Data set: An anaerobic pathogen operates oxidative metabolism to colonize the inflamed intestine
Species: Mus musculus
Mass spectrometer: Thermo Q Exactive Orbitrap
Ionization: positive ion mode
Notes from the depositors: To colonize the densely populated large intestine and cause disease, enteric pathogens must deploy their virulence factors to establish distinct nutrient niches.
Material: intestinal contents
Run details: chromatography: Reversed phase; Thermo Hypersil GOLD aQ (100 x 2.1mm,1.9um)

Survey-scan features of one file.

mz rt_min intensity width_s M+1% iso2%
189.1235 3.52 5.1e6 1 - -
304.1502 3.54 5.0e6 4 13 1
98.5122 3.54 8.4e5 42 - -
189.1234 3.55 7.4e6 3 10 -
219.1340 3.55 2.8e6 4 8 -
347.1924 3.58 7.8e5 3 16 -
261.1445 3.58 3.9e6 4 11 -
247.1289 3.58 1.9e6 4 12 -
243.1340 3.58 7.7e5 3 10 -
362.1556 3.58 1.6e6 4 16 -
259.1709 3.59 1.7e6 3 26 -
463.2033 3.59 7.7e5 4 20 -
341.1569 3.61 1.6e6 3 10 -
246.1449 3.63 1.8e6 4 11 -
187.1442 3.65 1.3e6 3 23 -
118.0862 3.67 2.0e6 10 - -
419.1772 3.67 1.2e6 4 18 4
490.1603 3.67 9.1e5 4 21 4
237.1235 3.69 1.1e6 4 12 -
228.0690 3.70 7.9e5 3 10 5
260.1606 3.71 1.5e6 3 12 -
181.0496 3.71 9.9e5 4 10 -
279.1340 3.72 2.3e6 4 15 -
301.1031 3.72 8.8e5 3 13 -
395.1562 3.73 1.2e6 4 20 4
223.1078 3.75 9.2e5 3 13 -
317.0997 3.77 1.6e6 3 12 -
299.0891 3.77 1.2e6 3 11 -
361.1717 3.77 1.3e6 6 16 3
356.1201 3.78 4.4e6 3 13 2
412.1827 3.79 1.2e6 3 16 3
242.1864 3.79 1.1e6 3 12 -
307.1652 3.79 1.1e6 3 16 -
247.1290 3.83 4.7e6 1 - -
348.1765 3.83 1.4e6 4 16 -
304.1503 3.84 1.1e6 3 14 -
247.1289 3.85 6.5e6 2 11 1
307.1401 3.85 1.8e6 3 14 -
349.1964 3.85 3.4e6 2 46 -
523.2912 3.86 4.0e6 2 47 -
376.1714 3.87 6.1e6 3 16 2
203.1392 3.87 3.3e6 3 10 -
118.0862 3.88 2.2e6 9 - -
229.1548 3.90 6.5e6 3 12 1
233.1497 3.90 1.6e6 3 11 -
338.1709 3.90 1.6e6 3 17 -
384.1876 3.90 7.7e5 3 17 -
242.1863 3.93 1.5e6 3 13 -
265.6685 3.93 1.1e6 3 30 -
425.2393 3.93 1.0e6 3 20 -
216.1021 3.93 8.9e5 3 14 87
391.2074 3.93 8.6e5 4 21 -
189.1235 3.94 7.2e6 3 8 -
520.2251 3.94 1.4e6 3 21 5
455.1628 3.97 2.0e6 3 17 8
491.1984 3.99 1.5e6 3 21 4
201.1473 4.00 9.0e5 3 27 -
247.1289 4.00 4.6e6 3 10 1
375.2238 4.02 2.1e6 3 16 -
354.1515 4.03 1.6e6 3 13 9
231.1705 4.07 6.4e6 3 13 1
261.1446 4.07 5.1e6 3 12 1
243.1341 4.07 1.1e6 3 12 -
102.0915 4.08 7.8e5 2 - -
368.2293 4.08 4.0e6 3 18 2
376.1714 4.08 1.4e6 3 16 3
378.1031 4.08 1.1e6 4 17 -
255.1340 4.09 2.8e6 3 13 -
237.1234 4.09 1.0e6 3 15 -
151.0391 4.09 9.3e5 3 10 -
385.1176 4.10 1.1e6 3 16 5
433.1930 4.10 9.9e5 6 - -
361.0765 4.10 8.3e5 3 15 -
258.1688 4.11 1.5e6 3 25 -
304.1503 4.13 8.9e5 4 13 -
430.1756 4.14 1.5e6 3 20 4
232.1545 4.14 4.3e6 2 15 -
74.0964 4.15 1.1e6 3 4 -
345.1306 4.15 1.9e6 3 15 -
387.1874 4.15 1.8e6 4 18 -
403.2300 4.15 8.5e5 3 16 7
369.1769 4.16 8.0e5 10 16 -
257.1734 4.17 1.7e6 3 27 -
513.3398 4.17 1.7e6 3 24 3
368.1453 4.19 1.3e6 3 19 -
389.6900 4.19 1.2e6 3 39 -
397.2138 4.20 7.8e5 3 42 -
362.1557 4.20 5.9e6 3 16 2
417.2456 4.20 1.2e6 3 16 -
364.2229 4.20 9.7e5 3 20 -
348.1765 4.21 6.3e6 3 14 1
270.1925 4.22 2.0e6 3 12 -
318.1660 4.23 6.6e6 3 14 2
493.2504 4.24 1.4e6 2 18 6
269.1107 4.24 1.3e6 4 - -
222.0874 4.25 9.5e5 3 13 -
491.1984 4.27 9.1e5 4 20 5
308.1968 4.27 2.4e6 3 17 -
406.2084 4.27 1.4e6 3 22 4
323.1601 4.27 1.1e6 3 - -
286.1397 4.27 9.1e5 3 14 -
147.0441 4.27 8.7e5 3 10 -
118.0862 4.28 2.0e6 10 - -
325.1394 4.29 4.5e6 3 18 -
337.1505 4.29 7.9e5 3 17 6
270.1336 4.30 6.3e6 3 15 1
102.0915 4.31 1.3e6 4 5 -
374.7135 4.31 8.8e5 3 35 -
367.1499 4.32 1.2e6 10 20 -
348.1764 4.34 9.6e5 3 15 -
270.1924 4.36 3.9e6 3 13 -
118.0862 4.36 1.9e6 3 - -
206.0449 4.38 1.7e6 3 12 -
304.1766 4.38 1.1e6 3 16 -
763.3163 4.39 1.1e6 3 68 -
304.1503 4.39 4.8e6 3 13 1
118.0862 4.39 1.9e6 5 - -
362.1556 4.39 1.5e6 3 - -
532.2879 4.40 1.0e6 3 24 4
266.6475 4.40 1.0e6 3 28 -
271.5044 4.40 8.2e5 3 44 -
275.1237 4.42 1.2e6 3 11 -
280.1655 4.43 1.0e6 3 17 -
253.1183 4.44 2.9e6 3 13 -
327.1549 4.46 9.0e5 3 19 -
262.8410 4.46 9.1e5 2 39 -
229.1547 4.47 4.2e6 4 12 -
298.0968 4.48 4.6e6 3 11 4
118.0861 4.48 1.8e6 3 - -
267.1702 4.49 2.1e6 3 16 -
390.2031 4.49 1.3e6 3 67 -
337.1980 4.49 8.7e5 3 15 -
344.1451 4.50 1.7e6 3 16 -
307.0957 4.50 1.5e6 3 12 4
74.0964 4.51 7.8e5 3 - -
98.5122 4.52 8.2e5 37 - -
191.0895 4.52 1.6e6 1 - -
280.1291 4.53 1.6e6 3 12 -
151.0390 4.53 9.6e5 1 - -
595.3246 4.53 1.7e6 3 55 -
397.2189 4.53 3.4e6 2 67 -
338.6791 4.53 1.2e6 3 31 -
209.1222 4.54 9.6e5 3 12 -
74.0964 4.54 8.2e5 1 - -
396.1400 4.54 1.1e6 3 21 -
151.0390 4.55 1.8e6 1 8 -
326.0374 4.55 8.5e5 3 10 7
191.0894 4.56 8.2e6 3 11 1
231.1704 4.56 4.5e6 6 11 -
226.0710 4.56 2.9e6 3 12 -
304.1865 4.56 8.8e5 3 16 -
412.2057 4.57 1.1e6 3 23 -
206.1005 4.57 4.4e6 3 - -
151.0390 4.57 1.6e6 2 - -
265.6684 4.57 9.7e5 3 26 -
408.1135 4.58 1.2e6 3 15 -
409.1869 4.58 1.2e6 2 25 -
391.0869 4.58 8.6e5 3 14 -
239.1489 4.59 3.4e6 2 12 -
256.1754 4.59 2.8e6 2 12 -
118.0861 4.59 2.1e6 7 - -
409.2080 4.59 1.3e6 3 25 -
384.1763 4.59 9.5e5 2 19 14
181.0495 4.59 8.6e5 3 - -
247.1288 4.61 2.1e6 3 11 -
295.1652 4.62 1.2e6 3 17 -
509.2759 4.62 2.4e6 4 30 5
375.1873 4.62 2.0e6 3 15 2
118.0861 4.62 1.9e6 1 - -
456.7427 4.62 9.2e5 2 44 -
249.6736 4.64 3.9e6 4 24 -
286.1397 4.64 2.6e6 3 16 -
255.1339 4.64 2.1e6 3 12 -
498.3397 4.64 1.6e6 4 - -
366.1771 4.66 2.3e6 3 18 -
118.0862 4.66 1.8e6 2 - -
304.1503 4.67 5.9e6 3 13 1
467.2500 4.67 1.3e6 3 25 -
301.1030 4.67 1.0e6 3 13 -
247.1289 4.69 5.3e6 1 - -
223.1078 4.69 4.3e6 3 11 -
605.2777 4.69 1.1e6 3 25 6
348.1554 4.70 1.7e6 4 17 -
248.0918 4.71 1.3e6 3 14 -
118.0862 4.72 1.9e6 3 - -
437.2144 4.73 1.1e6 3 22 5
387.2965 4.74 1.7e6 3 19 -
316.1923 4.75 1.6e6 3 28 -
376.1715 4.77 1.9e6 3 - -
437.2396 4.78 5.5e6 3 23 3
147.0441 4.78 1.3e6 3 10 -
417.1980 4.78 1.4e6 7 20 4
288.1918 4.78 8.3e5 3 15 -
403.1824 4.81 2.2e6 3 17 3
118.0862 4.81 1.9e6 9 - -
261.1446 4.81 1.1e6 3 12 -
362.1558 4.82 4.2e6 4 14 2
237.1235 4.84 1.4e6 3 13 -
332.1816 4.84 1.1e6 3 16 -
338.1346 4.84 2.4e6 3 16 1
304.1755 4.84 1.4e6 3 16 -
229.1548 4.86 4.3e6 11 12 1
160.0969 4.88 9.8e5 1 - -
335.1713 4.88 9.9e5 6 41 -
160.0969 4.89 1.3e6 2 8 -
410.1558 4.90 2.7e6 3 20 3
281.1132 4.91 1.9e6 3 14 -
192.0690 4.91 1.0e6 3 9 4
114.0913 4.93 2.1e6 4 7 -
398.1846 4.94 1.0e6 3 35 -
74.0964 4.94 1.6e6 2 4 -
248.0918 4.96 1.2e6 3 13 -
384.1764 4.98 3.3e6 3 17 2
318.1660 4.98 1.2e6 3 13 -
376.1714 5.00 7.8e5 4 18 -
403.2187 5.01 8.9e5 3 18 -
378.1658 5.03 1.1e6 4 20 -
295.1289 5.03 1.4e6 3 15 -
396.1765 5.03 1.0e6 3 20 -
286.1397 5.04 8.2e5 5 - -
118.0862 5.05 1.9e6 16 - -
567.7798 5.05 2.5e6 3 54 -
378.8555 5.05 2.0e6 3 56 -
120.0807 5.05 8.3e5 3 10 -
303.0951 5.06 1.7e6 3 13 -
561.2192 5.06 1.7e6 2 30 6
375.1873 5.06 8.3e5 3 15 13
467.2501 5.06 2.2e6 3 24 3
293.1495 5.06 1.0e6 3 19 -
405.1923 5.08 1.7e6 2 32 -
461.2394 5.08 8.6e5 3 23 -
709.3514 5.09 2.1e6 5 36 7
439.2244 5.10 2.1e6 3 46 -
281.1763 5.11 1.1e6 3 42 -
483.2450 5.11 1.5e6 3 23 4
421.2606 5.11 1.3e6 2 42 -
376.1503 5.11 9.3e5 3 19 -
376.1714 5.12 2.1e6 4 16 2
363.1584 5.13 1.0e6 3 14 4
308.5272 5.13 1.6e6 3 48 -
229.1184 5.14 4.4e6 2 11 1
362.2072 5.14 9.3e5 3 21 -
462.2871 5.14 8.2e5 3 15 -
344.1452 5.15 1.9e6 3 17 -
336.6711 5.15 1.5e6 4 38 -
261.1446 5.18 2.3e6 3 11 1
235.6706 5.19 1.1e6 3 30 -
304.1504 5.20 1.5e6 3 13 -
382.1608 5.20 1.2e6 3 18 -
346.6900 5.20 3.0e6 2 35 -
692.3727 5.20 1.0e6 2 35 6
207.1018 5.21 1.7e6 3 13 -
509.1881 5.21 1.1e6 6 23 -
305.0768 5.24 5.9e6 3 14 1
231.1705 5.24 3.1e6 2 13 -
155.1544 5.24 1.8e6 2 - -
155.1543 5.25 2.0e6 2 10 -
118.0862 5.26 1.9e6 6 - -
624.2148 5.27 2.1e6 3 26 6
435.2401 5.28 1.4e6 3 41 -
467.2502 5.28 1.1e6 2 23 -
453.2344 5.29 7.4e6 3 22 3
362.1557 5.29 8.1e5 3 16 -
362.1921 5.30 1.0e6 3 20 -
396.1403 5.31 2.8e6 3 17 3
560.3040 5.32 9.7e5 2 55 -
74.0964 5.33 9.7e5 20 - -
286.1398 5.34 1.2e6 3 14 -
375.1874 5.36 1.0e6 3 17 -
324.1554 5.36 8.2e5 3 - -
281.1132 5.36 6.6e6 3 14 1
265.1547 5.36 4.3e6 3 15 -
295.1653 5.36 8.6e5 3 20 -
118.0862 5.38 1.8e6 2 - -
300.1555 5.39 1.2e6 3 16 -
89.0601 5.39 7.8e5 6 - -
362.1558 5.39 4.4e6 4 15 2
273.1865 5.39 8.5e5 2 26 -
149.0745 5.41 8.1e5 1 6 -
279.1374 5.42 1.9e6 3 12 5
149.0745 5.42 9.5e5 2 5 5
236.6785 5.42 1.6e6 2 24 -
472.3496 5.42 1.0e6 2 23 -
118.0862 5.43 1.8e6 7 - -
147.0442 5.43 1.7e6 1 - -
263.1392 5.44 3.1e6 3 15 -
548.2565 5.45 1.0e6 3 - -
147.0442 5.45 1.8e6 2 8 -
374.1082 5.45 9.8e5 3 16 -
451.2552 5.45 9.5e5 3 25 4
300.2018 5.46 1.9e6 3 13 -
248.1031 5.47 9.7e5 3 12 -
307.6973 5.48 4.2e6 3 29 -
433.2295 5.48 1.5e6 3 19 -
614.3874 5.48 2.0e6 3 28 5
349.1507 5.50 8.2e5 3 19 -
344.2055 5.51 8.7e5 3 33 -
329.7104 5.52 8.4e5 3 28 -
315.1186 5.54 8.1e5 3 14 -
333.2062 5.55 8.2e5 2 47 -
390.1870 5.56 8.8e5 3 18 12
351.2188 5.57 4.1e6 2 34 -
118.0862 5.57 1.8e6 6 - -
396.1402 5.58 1.8e6 3 21 -
389.2393 5.59 1.3e6 3 18 -
265.1547 5.59 1.3e6 3 19 -
343.1612 5.59 8.4e5 3 18 -
488.7278 5.59 4.1e6 3 47 -
118.0862 5.61 1.9e6 2 - -
74.0964 5.61 8.4e5 4 - -
334.2125 5.63 1.5e6 3 21 -
285.1081 5.64 1.1e6 3 13 -
208.0606 5.64 1.0e6 1 - -
118.0862 5.65 1.8e6 4 - -
286.1398 5.66 4.1e6 3 13 -
532.2620 5.66 8.0e5 3 50 -
564.7135 5.66 7.7e5 3 46 -
536.2934 5.66 3.8e6 3 52 -
376.1714 5.66 1.2e6 3 17 -
419.1523 5.67 8.1e5 3 17 -
162.0550 5.67 3.1e6 1 - -
230.0425 5.68 2.4e6 2 - -
439.2551 5.68 1.8e6 2 21 3
316.1503 5.68 9.5e5 3 15 -
190.0499 5.68 8.7e5 2 - -
295.1289 5.69 1.8e6 3 16 -
162.0550 5.69 4.1e6 2 9 -
437.0955 5.69 1.1e6 2 22 -
300.1554 5.70 8.6e5 3 15 -
323.1602 5.72 2.6e6 3 19 -
130.1591 5.72 2.5e6 1 - -
378.1295 5.72 1.0e6 3 19 -
130.1591 5.74 5.7e6 3 9 -
74.0964 5.76 1.7e6 2 - -
401.2031 5.78 9.4e5 6 20 -
118.0862 5.79 1.9e6 4 - -
432.2453 5.80 1.2e6 2 19 3
410.1557 5.80 9.5e5 4 - -
118.0862 5.81 1.9e6 2 - -
254.1023 5.84 4.4e6 3 14 -
529.3038 5.84 2.1e6 2 54 -
310.1471 5.84 1.4e6 3 17 5
299.1601 5.84 1.2e6 3 15 -
263.1027 5.86 2.0e6 3 15 -
245.1860 5.86 2.9e6 3 14 -
118.0862 5.87 1.8e6 5 - -
74.0964 5.88 8.3e5 3 - -
341.6977 5.90 3.1e6 3 34 -
682.3880 5.90 1.5e6 2 32 5
469.2404 5.90 1.2e6 3 50 -
222.0761 5.90 2.4e6 1 13 -
448.2190 5.91 2.5e6 3 22 3
570.3245 5.91 1.3e6 3 25 -
222.0761 5.91 2.9e6 2 11 -
147.0441 5.92 2.3e6 2 10 -
118.0861 5.92 1.8e6 2 - -
74.0964 5.92 8.2e5 2 - -
334.2123 5.92 7.8e5 3 20 -
269.1132 5.94 8.9e5 3 14 -
74.0964 5.95 8.0e5 2 - -
118.0862 5.95 1.9e6 6 - -
316.2230 5.95 8.2e5 3 17 -
626.2160 5.97 1.8e6 3 26 4
433.7219 5.97 1.4e6 3 40 -
648.1978 5.98 1.4e6 3 26 7
586.2891 5.98 9.7e5 3 54 -
74.0964 5.98 9.4e5 3 - -
391.1950 5.98 8.2e5 3 57 -
422.7572 5.98 2.0e6 3 43 -
279.1339 5.98 8.1e5 3 18 -
346.1972 5.98 7.7e5 3 16 -
467.2501 5.99 2.2e6 3 23 4
504.7352 6.00 8.8e5 9 53 -
353.1706 6.00 1.1e6 3 19 -
384.1863 6.01 1.1e6 3 16 -
295.1653 6.02 9.2e5 3 15 -
396.1402 6.02 1.8e6 6 17 -
360.2128 6.03 9.0e5 3 15 -
215.0816 6.03 7.9e5 5 13 -
83.0609 6.03 7.8e5 4 - -
74.0964 6.04 9.3e5 3 - -
398.2398 6.05 5.1e6 3 41 -
330.1659 6.06 1.0e6 3 16 -
74.0964 6.06 9.2e5 3 - -
217.0973 6.08 1.4e6 3 13 -
409.2155 6.10 1.8e6 3 24 5
455.2136 6.11 1.0e6 3 22 4
118.0862 6.12 1.8e6 5 - -
118.0862 6.16 1.8e6 2 - -
74.0964 6.16 1.4e6 6 - -
320.1241 6.16 7.8e6 3 16 1
344.2279 6.16 1.6e6 3 15 2
483.2450 6.18 9.7e5 5 22 -
346.1972 6.20 1.3e6 3 18 -
556.2969 6.20 1.1e6 3 28 7
587.1583 6.21 4.5e6 2 25 6
300.1554 6.21 8.2e5 3 15 -
565.1764 6.21 6.5e6 2 26 5
348.8781 6.22 1.4e6 3 56 -
522.8137 6.23 1.1e6 3 61 -
